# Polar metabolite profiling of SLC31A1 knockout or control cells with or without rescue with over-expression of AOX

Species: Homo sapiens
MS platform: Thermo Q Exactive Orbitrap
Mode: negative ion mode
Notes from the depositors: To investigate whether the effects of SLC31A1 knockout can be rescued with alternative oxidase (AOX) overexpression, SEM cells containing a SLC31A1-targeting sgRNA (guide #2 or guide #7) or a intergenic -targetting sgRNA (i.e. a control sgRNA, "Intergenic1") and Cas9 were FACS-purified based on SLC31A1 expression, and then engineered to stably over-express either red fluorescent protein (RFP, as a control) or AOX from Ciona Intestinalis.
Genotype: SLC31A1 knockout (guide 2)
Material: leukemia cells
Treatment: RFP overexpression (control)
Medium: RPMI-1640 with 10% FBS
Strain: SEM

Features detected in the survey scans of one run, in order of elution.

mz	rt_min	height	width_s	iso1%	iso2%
336.058	13.78	7.2e4	14	12	-
229.977	13.80	1.4e5	28	-	-
359.063	13.80	1.0e5	28	-	-
173.105	13.88	4.9e5	6	-	-
275.041	13.93	6.0e5	12	10	3
169.014	13.96	1.6e5	17	-	-
541.068	13.96	1.2e5	19	-	-
198.955	13.98	1.2e5	302	-	-
131.083	14.09	6.3e5	23	-	-
254.982	14.09	1.6e5	14	-	-
369.199	14.09	8.4e4	17	-	-
235.079	14.09	8.2e4	27	-	-
214.000	14.11	3.7e5	107	-	-
195.087	14.11	2.8e5	25	-	-
178.060	14.14	1.3e5	26	-	-
445.063	14.14	7.9e4	37	-	-
183.113	14.16	6.9e5	22	-	-
138.094	14.16	1.5e5	22	-	-
205.095	14.16	8.3e4	22	-	-
154.001	14.19	1.1e5	9	-	-
116.929	14.24	3.4e5	77	-	-
91.022	14.29	3.6e5	393	-	-
194.906	14.32	3.3e5	104	-	-
507.064	14.42	1.1e5	33	28	-
272.883	14.42	7.9e4	72	-	-
373.042	14.54	9.3e4	17	30	-
128.036	14.55	7.4e5	33	-	-
254.982	14.55	9.2e4	16	-	-
127.004	14.63	4.8e5	20	-	-
213.982	14.65	4.1e5	25	8	-
168.984	14.65	9.3e4	20	-	-
322.981	14.67	1.0e5	24	-	-
378.989	14.73	9.4e4	16	-	-
432.943	14.73	7.3e4	16	-	-
366.971	14.73	1.0e5	21	-	-
444.948	14.76	1.1e5	19	-	-
275.041	14.78	1.2e5	14	-	-
258.921	14.83	1.8e5	219	-	-
417.069	14.83	1.4e5	98	-	-
129.020	14.96	8.8e5	12	-	-
